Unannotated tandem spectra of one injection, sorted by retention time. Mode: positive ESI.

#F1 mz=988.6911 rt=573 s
496.3614, int 1000; 409.2928, int 903; 393.2975, int 156

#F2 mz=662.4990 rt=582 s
136.0619, int 1000; 521.4553, int 177; 662.5011, int 129

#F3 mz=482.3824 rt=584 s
395.3134, int 1000; 482.3820, int 372; 379.3185, int 292

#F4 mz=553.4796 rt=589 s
553.4770, int 1000; 432.3166, int 552; 140.0682, int 223; 466.3221, int 99; 450.3258, int 79; 431.3128, int 71; 413.2474, int 68; 184.0731, int 43; 141.0711, int 30; 81.0698, int 24

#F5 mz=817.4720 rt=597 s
817.4725, int 1000; 373.1736, int 275; 226.1052, int 145; 467.2879, int 113; 188.0682, int 81; 325.1524, int 68; 387.1886, int 31; 610.3834, int 14; 240.1205, int 12; 453.2733, int 11

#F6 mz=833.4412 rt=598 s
769.4164, int 1000; 833.4339, int 832; 184.0734, int 365; 480.2099, int 106; 523.3193, int 89; 627.2805, int 77; 311.1369, int 62; 622.3452, int 50; 737.8377, int 48; 450.8325, int 42

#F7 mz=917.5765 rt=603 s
579.2606, int 1000; 639.2811, int 888; 917.5793, int 548; 638.2732, int 264; 521.2187, int 209; 581.2402, int 124; 607.2551, int 100; 623.2448, int 67; 505.2235, int 47

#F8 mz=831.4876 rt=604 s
831.4882, int 1000; 387.1892, int 292; 240.1208, int 150; 467.2885, int 118; 188.0683, int 72; 325.1524, int 59; 184.0734, int 17; 624.3946, int 15; 127.0366, int 13

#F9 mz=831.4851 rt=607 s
831.4879, int 1000; 373.1736, int 179; 226.1053, int 116; 184.0733, int 89; 188.0683, int 81; 481.3036, int 66; 471.2829, int 58; 311.1363, int 46; 387.1895, int 38; 324.2129, int 26; 383.1945, int 26; 325.1536, int 22; 240.1209, int 21; 624.4005, int 18; 185.0771, int 18; 86.0966, int 17; 91.9041, int 12; 467.2879, int 11

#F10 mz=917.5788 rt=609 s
579.2605, int 1000; 639.2818, int 881; 917.5790, int 510; 638.2739, int 242; 521.2183, int 221; 607.2567, int 120; 581.2397, int 104; 623.2510, int 61; 505.2253, int 49; 859.5455, int 42

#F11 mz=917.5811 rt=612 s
579.2603, int 1000; 639.2817, int 940; 917.5787, int 587; 638.2740, int 271; 521.2181, int 209; 607.2557, int 107; 581.2396, int 105; 623.2514, int 65; 505.2236, int 60; 859.5359, int 46

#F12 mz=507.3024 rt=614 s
97.0285, int 1000; 507.3038, int 811; 194.9997, int 258; 237.0104, int 148; 164.9893, int 55

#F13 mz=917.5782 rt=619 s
579.2605, int 1000; 639.2819, int 943; 917.5793, int 506; 638.2742, int 259; 521.2186, int 232; 607.2557, int 111; 581.2398, int 108; 505.2230, int 64; 623.2505, int 56; 506.2330, int 43

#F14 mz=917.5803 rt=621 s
579.2607, int 1000; 639.2820, int 894; 917.5793, int 554; 638.2740, int 242; 521.2186, int 230; 581.2404, int 110; 607.2554, int 105; 505.2235, int 56; 623.2504, int 55

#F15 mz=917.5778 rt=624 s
579.2605, int 1000; 639.2818, int 881; 917.5794, int 517; 638.2743, int 255; 521.2181, int 236; 607.2556, int 122; 581.2401, int 112; 505.2240, int 65; 623.2513, int 50

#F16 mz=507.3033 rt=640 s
97.0285, int 1000; 507.3029, int 869; 194.9998, int 280; 237.0105, int 154; 164.9893, int 54

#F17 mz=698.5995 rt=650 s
698.5938, int 1000; 236.1495, int 669; 474.3792, int 259; 460.3638, int 181; 456.3680, int 119; 144.1020, int 115; 442.3526, int 81; 488.3970, int 28

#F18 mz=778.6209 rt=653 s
778.6213, int 1000; 252.1443, int 670; 514.3746, int 347; 118.0864, int 203; 496.3634, int 184; 516.3907, int 117; 498.3799, int 102; 452.3744, int 46; 236.1501, int 42; 216.1235, int 36; 100.0758, int 31; 83.0857, int 30; 95.0856, int 29

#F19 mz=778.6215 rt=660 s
778.6206, int 1000; 252.1445, int 699; 514.3738, int 448; 118.0863, int 233; 496.3627, int 187; 516.3920, int 120; 498.3818, int 112; 236.1502, int 76; 252.1706, int 38; 216.1238, int 36; 760.5920, int 32; 100.0758, int 30

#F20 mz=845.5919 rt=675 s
567.2974, int 1000; 845.5942, int 829; 566.2903, int 228; 421.2388, int 144; 494.2681, int 94; 493.2602, int 86; 479.2451, int 75

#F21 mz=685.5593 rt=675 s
115.0867, int 1000; 379.3324, int 334; 236.1495, int 198; 397.3430, int 144; 461.3668, int 108; 361.3215, int 76; 289.2165, int 65; 460.3641, int 64; 237.1521, int 52; 443.3592, int 51

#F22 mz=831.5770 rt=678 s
553.2815, int 1000; 831.5781, int 982; 552.2735, int 971; 479.2452, int 224; 535.2726, int 103; 465.2283, int 86; 523.2355, int 66; 813.5749, int 50; 507.2762, int 40

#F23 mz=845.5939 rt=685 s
567.2973, int 1000; 845.5944, int 834; 566.2897, int 213; 421.2387, int 146; 493.2612, int 111; 494.2674, int 109; 479.2462, int 73

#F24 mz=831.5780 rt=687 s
831.5784, int 1000; 553.2813, int 633; 552.2738, int 192; 479.2453, int 60; 813.5643, int 54; 465.2286, int 48; 421.2381, int 44; 91.9044, int 42; 787.5532, int 35

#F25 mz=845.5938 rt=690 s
567.2970, int 1000; 845.5941, int 791; 566.2891, int 231; 421.2387, int 135; 494.2673, int 96; 493.2609, int 80; 479.2450, int 70

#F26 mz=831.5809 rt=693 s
831.5819, int 1000; 553.2814, int 810; 552.2733, int 156; 421.2379, int 72; 465.2294, int 65; 479.2434, int 54; 494.2676, int 49

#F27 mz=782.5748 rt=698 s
782.5714, int 1000; 236.1495, int 855; 750.5515, int 633; 474.3789, int 363; 456.3683, int 179; 144.1020, int 171; 512.3226, int 130; 764.5933, int 96; 502.4095, int 59; 137.0592, int 48; 162.1120, int 43; 104.1066, int 42; 184.0723, int 39

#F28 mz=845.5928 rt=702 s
567.2968, int 1000; 845.5931, int 828; 566.2892, int 203; 421.2393, int 135; 494.2683, int 110; 493.2601, int 86; 479.2450, int 69

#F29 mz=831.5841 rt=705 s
831.5865, int 1000; 553.2816, int 603; 552.2719, int 109; 421.2406, int 51; 100.1124, int 45; 494.2670, int 43; 479.2445, int 40; 465.2311, int 38; 521.3667, int 27

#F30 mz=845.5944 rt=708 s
567.2971, int 1000; 845.5938, int 800; 566.2889, int 206; 421.2390, int 135; 494.2680, int 103; 493.2597, int 74; 479.2454, int 67

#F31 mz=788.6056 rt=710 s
788.6047, int 1000; 236.1494, int 708; 524.3578, int 203; 500.3949, int 132; 144.1024, int 114; 482.3862, int 114; 506.3496, int 80; 770.5898, int 73; 701.5610, int 52; 91.9055, int 40; 162.1116, int 37; 580.5557, int 30

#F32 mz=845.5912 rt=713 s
567.2970, int 1000; 845.5939, int 824; 566.2890, int 182; 421.2394, int 122; 494.2680, int 99; 493.2596, int 81; 479.2443, int 62

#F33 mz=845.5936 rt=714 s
567.2970, int 1000; 845.5941, int 762; 566.2903, int 201; 421.2395, int 146; 494.2680, int 114; 493.2595, int 79; 479.2437, int 76

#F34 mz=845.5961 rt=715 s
567.2969, int 1000; 845.5939, int 808; 566.2893, int 242; 421.2388, int 132; 494.2697, int 100; 493.2600, int 84; 479.2443, int 60

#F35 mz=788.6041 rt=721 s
788.6050, int 1000; 236.1496, int 708; 524.3592, int 244; 500.3955, int 201; 144.1021, int 108; 506.3476, int 95; 482.3834, int 93; 770.5939, int 67; 289.2167, int 52; 701.5602, int 43; 162.1129, int 30

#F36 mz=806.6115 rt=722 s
788.6039, int 1000; 236.1495, int 740; 524.3586, int 234; 500.3948, int 228; 144.1020, int 127; 482.3842, int 121; 506.3479, int 98; 289.2166, int 40

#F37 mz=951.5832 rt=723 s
623.2509, int 1000; 605.2403, int 980; 655.2774, int 736; 577.2457, int 568; 535.2332, int 402; 563.2295, int 369; 475.2133, int 293; 517.2228, int 221; 573.2153, int 213; 637.2675, int 170; 536.2437, int 151; 673.2831, int 144; 501.2303, int 138; 418.2101, int 105; 448.2286, int 101; 622.2390, int 99; 463.2149, int 85; 951.5726, int 84; 579.2572, int 80; 611.2839, int 78; 534.2270, int 71; 591.2249, int 70

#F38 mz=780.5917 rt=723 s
762.5887, int 1000; 236.1496, int 693; 524.3589, int 239; 474.3792, int 161; 144.1021, int 129; 456.3682, int 113; 506.3485, int 92; 496.3642, int 45; 104.1071, int 44

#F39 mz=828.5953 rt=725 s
741.5280, int 1000; 828.5928, int 360; 769.5190, int 106; 725.5356, int 88; 347.2195, int 86; 329.2097, int 84; 723.5181, int 53; 113.0598, int 51; 459.2740, int 47

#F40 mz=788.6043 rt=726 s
788.6046, int 1000; 236.1496, int 734; 524.3586, int 236; 500.3953, int 202; 482.3843, int 118; 144.1021, int 104; 506.3482, int 103; 289.2165, int 44; 770.5921, int 33; 162.1126, int 31

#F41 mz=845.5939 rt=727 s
567.2972, int 1000; 845.5942, int 929; 566.2896, int 244; 421.2390, int 120; 494.2682, int 95; 493.2603, int 82; 479.2450, int 72; 549.2861, int 57

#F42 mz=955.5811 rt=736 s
955.5858, int 1000; 585.2352, int 586; 525.2140, int 397; 923.5559, int 267; 676.2719, int 265; 645.2591, int 215; 677.2849, int 199; 441.1928, int 177; 852.5388, int 125; 514.2201, int 123; 586.2403, int 108; 553.2095, int 108; 543.2227, int 83; 627.2435, int 82; 483.2028, int 78; 515.2311, int 74; 557.2377, int 61; 613.2421, int 60; 513.2151, int 60; 617.2672, int 57; 609.2569, int 55; 91.9046, int 53

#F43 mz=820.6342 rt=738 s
802.6202, int 1000; 236.1495, int 741; 733.5626, int 358; 524.3584, int 227; 514.4106, int 224; 496.3991, int 136; 144.1021, int 110; 506.3483, int 87; 365.2695, int 53; 347.2571, int 46; 162.1125, int 46

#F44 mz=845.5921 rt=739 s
845.5939, int 1000; 567.2972, int 994; 566.2893, int 223; 421.2391, int 125; 493.2600, int 81; 494.2675, int 78; 479.2432, int 69

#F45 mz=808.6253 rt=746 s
790.6196, int 1000; 236.1495, int 754; 524.3578, int 232; 502.4112, int 147; 144.1021, int 138; 506.3467, int 91; 484.3994, int 82; 522.3788, int 78; 162.1124, int 40

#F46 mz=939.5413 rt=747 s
574.2418, int 1000; 661.2464, int 334; 542.2122, int 284; 573.2322, int 225; 524.2018, int 191; 541.2076, int 176; 469.1871, int 132; 501.2131, int 127; 523.1988, int 115; 660.2451, int 115; 601.2297, int 88; 602.2338, int 58; 629.2347, int 58; 572.2243, int 55; 852.5419, int 54; 633.2574, int 53; 525.2131, int 40

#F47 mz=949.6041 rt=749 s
949.6050, int 1000; 641.2614, int 732; 934.5823, int 525; 919.5592, int 298; 625.2300, int 255; 623.2508, int 190; 656.2850, int 185; 591.2230, int 136; 451.1758, int 121; 671.3096, int 121; 240.1262, int 117; 567.2242, int 111; 255.1495, int 92; 466.1990, int 77; 494.1922, int 73; 605.2388, int 71; 239.1181, int 71; 553.2004, int 57; 539.2365, int 56; 581.2390, int 52; 931.5876, int 51; 481.2245, int 45

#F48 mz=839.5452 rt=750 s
567.2972, int 1000; 839.5456, int 574; 566.2894, int 303; 539.3007, int 72; 479.2439, int 69; 493.2603, int 62; 523.2697, int 57

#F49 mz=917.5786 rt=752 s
639.2822, int 1000; 551.2664, int 638; 917.5782, int 534; 519.2399, int 200; 621.2722, int 199; 536.2434, int 146; 565.2463, int 143; 638.2755, int 136; 451.2489, int 122; 537.2525, int 120; 608.2617, int 65; 463.2104, int 62; 475.2102, int 59; 503.2505, int 56; 579.2615, int 56; 576.2362, int 53; 509.2570, int 50; 479.2466, int 43; 524.2788, int 42

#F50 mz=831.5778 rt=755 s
831.5782, int 1000; 553.2820, int 931; 552.2744, int 157; 421.2385, int 72; 465.2335, int 58; 494.2671, int 53; 479.2446, int 53

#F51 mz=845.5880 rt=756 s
845.5927, int 1000; 567.2983, int 669; 566.2917, int 129; 421.2387, int 83; 494.2688, int 70; 801.5662, int 67; 523.2691, int 63; 505.2629, int 50; 493.2630, int 41; 91.9054, int 37; 449.2709, int 34; 479.2422, int 33; 507.2757, int 29; 477.2674, int 28

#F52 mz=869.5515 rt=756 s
533.2550, int 1000; 593.2770, int 881; 869.5573, int 673; 592.2660, int 293; 460.2271, int 98; 459.2199, int 84; 533.1786, int 77; 461.2374, int 58; 479.7834, int 52; 177.9633, int 45; 94.1050, int 44; 120.9891, int 43; 168.9839, int 42

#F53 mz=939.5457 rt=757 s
602.2329, int 1000; 601.2300, int 528; 526.2164, int 265; 556.1909, int 207; 629.2234, int 201; 525.2142, int 171; 555.1880, int 113; 514.1796, int 109; 513.1769, int 82; 880.5290, int 77; 587.2079, int 44; 543.2247, int 43; 628.2172, int 42; 574.2461, int 42; 661.2477, int 41; 528.1981, int 41

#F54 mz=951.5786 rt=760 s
891.5637, int 1000; 613.2667, int 524; 537.2509, int 159; 581.2399, int 111; 272.0130, int 61; 774.1301, int 57; 521.7304, int 54; 740.9589, int 53; 948.3569, int 49; 371.2521, int 47; 129.9230, int 45; 334.7798, int 43

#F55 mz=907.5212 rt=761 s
629.2244, int 1000; 601.2302, int 347; 525.2153, int 179; 513.1727, int 138; 439.2143, int 62; 628.2615, int 45

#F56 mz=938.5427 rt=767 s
601.2305, int 1000; 525.2150, int 240; 513.1777, int 125; 555.1898, int 116; 660.2600, int 116; 341.3057, int 49; 659.2704, int 47; 579.5346, int 47; 628.2274, int 46

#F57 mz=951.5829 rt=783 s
597.2346, int 1000; 951.5843, int 567; 672.2792, int 258; 538.2209, int 255; 919.5619, int 225; 613.2693, int 196; 641.2617, int 186; 580.2329, int 133; 553.2430, int 97; 482.2328, int 93; 539.2265, int 91; 598.2412, int 89; 484.2479, int 85; 673.2862, int 73; 480.2176, int 71; 595.2523, int 69; 623.2476, int 66; 891.5628, int 64; 581.2365, int 63; 448.1894, int 63; 526.2563, int 60; 511.2361, int 59

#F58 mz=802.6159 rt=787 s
681.5439, int 1000; 802.6197, int 960; 140.0683, int 858; 417.2981, int 352; 715.5521, int 266; 740.6161, int 114; 236.1497, int 102; 685.5369, int 98; 104.1071, int 95; 377.3065, int 57; 479.1482, int 44

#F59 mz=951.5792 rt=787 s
597.2344, int 1000; 951.5826, int 651; 641.2651, int 276; 672.2852, int 264; 538.2224, int 259; 919.5595, int 189; 613.2676, int 170; 553.2450, int 145; 580.2322, int 136; 539.2275, int 132; 673.2858, int 114; 482.2296, int 112; 510.2289, int 93; 480.2174, int 88; 581.2431, int 83; 891.5565, int 68; 466.2388, int 66; 585.2747, int 63; 598.2401, int 62; 571.2494, int 62; 579.2283, int 59; 537.2167, int 56

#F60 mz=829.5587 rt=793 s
517.2601, int 1000; 461.2322, int 163; 829.5496, int 129; 811.5539, int 73; 473.2363, int 66; 489.2690, int 50

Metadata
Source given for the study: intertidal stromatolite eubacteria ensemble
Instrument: Q Exactive
Preparation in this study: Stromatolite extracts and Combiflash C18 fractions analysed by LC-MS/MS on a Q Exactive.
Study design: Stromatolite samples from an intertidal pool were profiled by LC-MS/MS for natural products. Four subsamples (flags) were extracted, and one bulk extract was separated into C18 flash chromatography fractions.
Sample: flag: 7; setting: intertidal pool; material: stromatolite
Dataset: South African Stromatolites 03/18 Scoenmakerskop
